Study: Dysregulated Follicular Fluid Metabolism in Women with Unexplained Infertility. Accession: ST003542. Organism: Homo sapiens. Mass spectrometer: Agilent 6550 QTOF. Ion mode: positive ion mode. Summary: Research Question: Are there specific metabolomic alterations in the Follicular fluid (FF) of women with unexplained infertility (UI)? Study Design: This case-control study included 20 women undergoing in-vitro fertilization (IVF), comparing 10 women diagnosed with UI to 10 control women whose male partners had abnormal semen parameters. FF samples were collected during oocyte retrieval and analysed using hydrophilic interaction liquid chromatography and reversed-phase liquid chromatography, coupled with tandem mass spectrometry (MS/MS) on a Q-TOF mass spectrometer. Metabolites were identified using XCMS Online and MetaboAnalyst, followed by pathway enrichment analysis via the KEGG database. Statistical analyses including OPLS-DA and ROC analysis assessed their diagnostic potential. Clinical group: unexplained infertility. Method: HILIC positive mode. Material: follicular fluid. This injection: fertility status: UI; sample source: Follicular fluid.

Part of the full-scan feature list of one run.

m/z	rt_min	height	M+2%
783.059	7.88	3.2e3	-
383.227	7.88	3.0e3	-
412.254	7.88	2.7e3	-
160.131	7.88	2.4e3	-
204.120	7.88	2.4e3	-
466.264	7.88	2.2e3	-
206.100	7.88	2.0e3	-
403.024	7.94	8.2e3	-
455.114	7.94	6.8e3	-
367.164	7.94	5.1e3	-
129.064	7.94	3.4e3	-
133.096	7.94	2.9e3	-
250.077	7.94	2.7e3	-
146.116	7.94	2.2e3	-
460.981	7.94	2.2e3	-
332.150	7.94	1.6e3	-
500.995	7.94	1.2e3	-
471.213	7.94	1.1e3	-
134.059	7.99	7.4e3	-
226.069	7.99	6.2e3	-
171.075	7.99	5.9e3	-
522.982	7.99	4.2e3	-
228.085	7.99	4.1e3	-
210.075	7.99	4.1e3	-
162.054	7.99	4.1e3	-
132.074	7.99	3.9e3	-
106.064	7.99	3.6e3	-
529.182	7.99	3.4e3	-
227.098	7.99	3.2e3	-
245.111	7.99	3.2e3	-
194.079	7.99	3.1e3	-
146.059	7.99	3.1e3	-
180.066	7.99	3.1e3	-
164.069	7.99	2.9e3	-
162.072	7.99	2.7e3	-
276.141	7.99	2.6e3	-
219.083	7.99	2.5e3	-
413.099	7.99	2.5e3	-
114.054	7.99	2.3e3	-
136.074	7.99	2.2e3	-
182.080	7.99	2.1e3	-
260.146	7.99	1.8e3	-
642.939	7.99	1.8e3	-
131.089	7.99	1.7e3	-
142.048	7.99	1.7e3	-
544.962	7.99	1.6e3	-
127.038	7.99	1.6e3	-
211.105	7.99	1.5e3	-
117.056	7.99	1.5e3	-
146.080	7.99	1.2e3	-
664.919	7.99	1.1e3	-
260.072	8.06	4.8e3	-
144.064	8.06	2.9e3	-
171.150	8.06	2.1e3	-
172.058	8.06	1.4e3	-
762.896	8.06	1.1e3	-
362.093	8.06	1.1e3	-
200.039	8.06	9.7e2	-
140.069	8.06	9.7e2	-
246.094	8.12	7.2e3	-
527.153	8.12	3.6e3	-
186.074	8.12	2.1e3	-
347.093	8.12	1.1e3	-
224.883	8.12	7.5e2	-
365.103	8.18	2.1e3	-
197.097	8.18	1.7e3	-
189.090	8.18	9.9e2	-
353.126	8.18	9.5e2	-
398.756	8.18	8.8e2	-
149.054	8.25	1.7e3	-
256.125	8.25	1.5e3	-
133.059	8.25	1.3e3	-
132.016	8.25	1.2e3	-
103.053	8.25	1.1e3	-
396.761	8.25	9.5e2	-
199.075	8.25	9.1e2	-
280.839	8.25	8.9e2	-
261.141	8.33	7.1e3	-
277.100	8.33	6.8e3	-
211.069	8.33	4.8e3	-
268.100	8.33	4.6e3	-
112.111	8.33	4.4e3	-
232.079	8.33	3.7e3	-
423.106	8.33	3.7e3	-
233.083	8.33	1.6e3	-
223.152	8.33	1.5e3	-
109.075	8.33	1.3e3	-
302.130	8.33	1.3e3	-
196.059	8.33	1.2e3	-
114.064	8.33	1.2e3	-
281.147	8.37	7.1e3	-
169.057	8.37	6.5e3	-
501.990	8.37	6.4e3	-
101.070	8.37	5.2e3	-
361.091	8.37	3.8e3	-
258.143	8.37	3.8e3	-
173.090	8.37	3.6e3	-
245.054	8.37	3.6e3	-
220.061	8.37	3.1e3	-
215.148	8.37	3.1e3	-
155.079	8.37	3.0e3	-
621.947	8.37	2.7e3	-
152.069	8.37	2.2e3	-
285.152	8.37	2.0e3	-
132.052	8.37	1.9e3	-
118.000	8.37	1.7e3	-
418.152	8.37	1.1e3	-
114.090	8.44	8.2e3	-
114.102	8.44	7.2e3	-
277.136	8.44	4.9e3	-
112.084	8.44	4.6e3	-
257.158	8.44	4.3e3	-
323.177	8.44	3.9e3	-
179.055	8.44	2.5e3	-
259.126	8.44	2.3e3	-
340.181	8.44	2.0e3	-
359.150	8.44	1.9e3	-
260.109	8.44	1.8e3	-
187.143	8.44	1.6e3	-
267.131	8.44	1.2e3	-
319.158	8.44	1.2e3	-
313.270	8.44	9.8e2	-
216.121	8.44	8.9e2	-
241.162	8.44	8.6e2	-
256.261	8.44	7.6e2	-
206.115	8.51	2.1e3	-
242.043	8.51	1.5e3	-
381.293	8.51	1.3e3	-
344.204	8.51	1.2e3	-
172.131	8.51	9.4e2	-
285.082	8.55	3.7e3	-
353.164	8.55	2.2e3	-
127.048	8.55	2.1e3	-
222.886	8.55	1.9e3	-
191.037	8.55	1.4e3	-
150.057	8.55	1.4e3	-
205.089	8.55	1.4e3	-
266.117	8.55	1.3e3	-
568.759	8.55	1.2e3	-
340.798	8.55	1.1e3	-
338.803	8.55	9.9e2	-
713.059	8.55	8.0e2	-
456.715	8.55	7.5e2	-
186.909	8.64	2.1e3	-
162.067	8.64	1.6e3	-
191.112	8.64	1.4e3	-
304.127	8.64	9.9e2	-
327.173	8.64	9.5e2	-
134.029	8.64	9.5e2	-
218.051	8.64	7.3e2	-
266.103	8.71	1.7e3	-
462.801	8.71	1.4e3	-
367.146	8.71	1.3e3	-
181.085	8.71	1.2e3	-
321.161	8.71	1.2e3	-
480.743	8.71	1.1e3	-
282.839	8.71	9.9e2	-
482.739	8.71	9.0e2	-
184.095	8.78	5.5e3	-
120.079	8.78	4.6e3	-
342.843	8.78	2.8e3	-
546.780	8.78	2.6e3	-
288.857	8.78	2.6e3	-
320.859	8.78	1.8e3	-
400.799	8.78	1.5e3	-
422.783	8.78	1.5e3	-
349.134	8.78	1.4e3	-
542.739	8.78	1.1e3	-
280.839	8.78	1.0e3	-
224.883	8.78	1.0e3	-
258.853	8.78	1.0e3	-
526.426	8.78	9.8e2	-
506.768	8.78	8.4e2	-
688.714	8.78	7.3e2	-
404.843	8.84	8.1e3	-
284.886	8.84	5.5e3	-
426.824	8.84	2.8e3	-
306.867	8.84	2.2e3	-
484.782	8.84	1.8e3	-
353.262	8.84	1.5e3	-
386.831	8.84	1.4e3	-
402.797	8.84	1.2e3	-
424.780	8.84	1.2e3	-
244.111	8.84	1.1e3	-
358.811	8.84	1.1e3	-
116.032	8.84	1.1e3	-
315.027	8.84	1.0e3	-
258.071	8.84	1.0e3	-
462.153	8.84	9.9e2	-
906.653	8.84	8.2e2	-
180.902	8.90	2.3e3	-
364.826	8.90	1.9e3	-
344.839	8.90	1.0e3	-
232.076	8.90	1.0e3	-
225.127	8.90	8.9e2	-
322.852	8.90	7.9e2	-
247.041	8.90	7.9e2	-
582.758	8.90	7.5e2	-
256.126	8.99	7.9e3	-
278.119	8.99	3.5e3	-
170.058	8.99	2.0e3	-
220.062	8.99	1.9e3	-
236.926	8.99	1.1e3	-
103.053	8.99	9.4e2	-
260.855	8.99	8.3e2	-
570.451	8.99	8.1e2	-
204.042	9.04	7.2e3	-
282.106	9.04	7.2e3	-
190.095	9.04	6.3e3	-
340.108	9.04	3.1e3	-
152.079	9.04	2.7e3	-
460.110	9.04	1.3e3	-
422.106	9.04	1.3e3	-
413.262	9.04	1.3e3	-
288.152	9.04	1.2e3	-
438.128	9.04	1.1e3	-
538.533	9.04	1.0e3	-
131.086	9.04	1.0e3	-
426.931	9.11	6.2e3	-
151.981	9.11	6.1e3	-
251.032	9.11	4.3e3	-
404.948	9.11	3.8e3	-
546.888	9.11	3.4e3	-
524.906	9.11	2.8e3	-
471.214	9.11	2.5e3	-
157.141	9.11	2.4e3	-
666.846	9.11	2.3e3	-
644.863	9.11	2.2e3	-
122.026	9.11	1.8e3	-
245.122	9.11	1.8e3	-
120.010	9.11	1.7e3	-
265.005	9.11	1.7e3	-
764.819	9.11	1.6e3	-
332.203	9.11	1.5e3	-
568.868	9.11	1.5e3	-
786.803	9.11	1.5e3	-
277.096	9.11	1.4e3	-
195.023	9.11	1.3e3	-
450.234	9.11	1.1e3	-
454.119	9.11	1.0e3	-
304.079	9.11	9.9e2	-
642.376	9.11	9.8e2	-
496.240	9.11	9.5e2	-
493.345	9.11	9.0e2	-
173.128	9.11	8.8e2	-
222.111	9.17	2.1e3	-
362.092	9.17	1.0e3	-
317.112	9.17	9.5e2	-
367.166	9.17	9.2e2	-
640.363	9.26	4.0e3	-
618.378	9.26	3.5e3	-
100.076	9.26	2.0e3	-
247.164	9.26	1.2e3	-
274.827	9.26	1.0e3	-
179.082	9.26	9.4e2	-
281.029	9.26	8.9e2	-
114.054	9.31	6.8e3	-
242.281	9.31	4.7e3	-
154.047	9.31	4.6e3	-
217.168	9.31	3.1e3	-
664.451	9.31	1.8e3	-
638.347	9.31	1.6e3	-
381.211	9.31	1.3e3	-
808.677	9.31	9.2e2	-
688.718	9.31	8.6e2	-
230.137	9.31	8.5e2	-
616.364	9.39	4.4e3	-
419.311	9.39	3.3e3	-
132.063	9.39	2.5e3	-
142.086	9.39	1.8e3	-
786.695	9.39	1.5e3	-
299.145	9.39	1.4e3	-
446.236	9.39	1.1e3	-
275.158	9.39	8.4e2	-
246.131	9.44	6.6e3	-
158.080	9.44	4.1e3	-
362.170	9.44	2.3e3	-
277.116	9.44	1.6e3	-
442.794	9.44	1.3e3	-
347.121	9.44	1.3e3	-
334.107	9.44	1.2e3	-
377.220	9.44	1.1e3	-
326.122	9.44	9.4e2	-
269.113	9.44	8.4e2	-
904.681	9.44	8.3e2	-
663.447	9.52	2.9e3	-
537.530	9.52	2.6e3	-
565.561	9.52	1.5e3	-
884.672	9.52	1.4e3	-
168.074	9.52	1.3e3	-
268.114	9.52	1.3e3	-
140.069	9.52	1.3e3	-
200.126	9.52	1.2e3	-
241.125	9.52	1.2e3	-
454.265	9.52	1.1e3	-
135.078	9.52	1.0e3	-
206.065	9.52	1.0e3	-
311.195	9.52	1.0e3	-
860.659	9.52	9.7e2	-
202.225	9.52	9.1e2	-
824.644	9.52	9.0e2	-
448.255	9.52	8.6e2	-
772.607	9.52	8.6e2	-
191.012	9.58	2.3e3	-
441.293	9.58	1.8e3	-
330.188	9.58	1.8e3	-
136.059	9.58	1.5e3	-
327.249	9.58	1.5e3	-
127.072	9.58	1.3e3	-
388.145	9.58	1.3e3	-
382.196	9.58	1.2e3	-
268.156	9.58	1.2e3	-
269.088	9.58	1.1e3	-
682.706	9.58	1.1e3	-
403.197	9.58	1.1e3	-
906.655	9.58	9.7e2	-
392.199	9.58	9.0e2	-
319.164	9.58	8.9e2	-
367.201	9.58	8.4e2	-
537.301	9.58	8.0e2	-
539.282	9.58	7.5e2	-
614.478	9.58	7.2e2	-
592.363	9.65	4.4e3	-
380.182	9.65	3.3e3	-
391.280	9.65	1.9e3	-
175.039	9.65	1.6e3	-
261.056	9.65	1.4e3	-
263.076	9.65	1.3e3	-
143.000	9.65	1.3e3	-
285.128	9.65	1.3e3	-
526.426	9.65	1.1e3	-
304.296	9.65	1.0e3	-
422.207	9.65	1.0e3	-
394.204	9.65	9.3e2	-
482.401	9.65	9.2e2	-
334.141	9.65	8.9e2	-
523.286	9.65	8.8e2	-
411.108	9.65	8.7e2	-
704.691	9.65	8.6e2	-
406.216	9.65	8.3e2	-
302.301	9.65	8.1e2	-
305.154	9.65	8.0e2	-
640.530	9.65	7.8e2	-
478.229	9.65	7.3e2	-
188.069	9.71	4.2e3	-
229.095	9.71	1.9e3	-
300.855	9.71	1.6e3	-
185.064	9.71	1.3e3	-
248.109	9.71	1.2e3	-
488.390	9.71	1.2e3	-
178.993	9.71	1.1e3	-
287.103	9.71	8.4e2	-
335.100	9.71	7.4e2	-
303.134	9.71	7.0e2	-
862.690	9.80	2.4e3	-
982.648	9.80	1.8e3	-
296.126	9.80	1.6e3	-
266.875	9.80	1.4e3	-
998.615	9.80	1.3e3	-
802.664	9.80	1.3e3	-
562.750	9.80	1.3e3	-
318.188	9.86	7.7e3	-
644.757	9.86	2.8e3	-
416.767	9.86	9.5e2	-
560.186	9.93	6.4e3	-
524.799	9.93	4.6e3	-
620.295	9.93	2.9e3	-
764.714	9.93	2.2e3	-
660.724	9.93	2.0e3	-
900.639	9.93	1.4e3	-
922.621	9.93	1.1e3	-
133.061	9.93	7.5e2	-
148.045	9.93	7.4e2	-
928.635	9.93	6.9e2	-
622.777	9.99	7.1e3	-
294.151	9.99	2.8e3	-
540.767	9.99	2.4e3	-
336.827	9.99	1.6e3	-
666.737	9.99	1.6e3	-
132.993	9.99	1.1e3	-
257.022	9.99	9.8e2	-
152.116	9.99	9.2e2	-
584.735	9.99	8.2e2	-
353.262	9.99	8.0e2	-
446.049	9.99	7.4e2	-
124.110	9.99	6.4e2	-
742.734	10.08	4.9e3	-
638.743	10.08	3.3e3	-
171.046	10.08	2.2e3	-
124.936	10.08	1.0e3	-
715.058	10.08	7.1e2	-
544.738	10.08	5.7e2	-
502.818	10.14	8.0e3	-
622.310	10.14	7.2e3	-
203.051	10.14	5.2e3	-
147.046	10.14	4.5e3	-
246.092	10.14	2.9e3	-
271.101	10.14	2.2e3	-
219.102	10.14	2.0e3	-
780.682	10.14	1.8e3	-
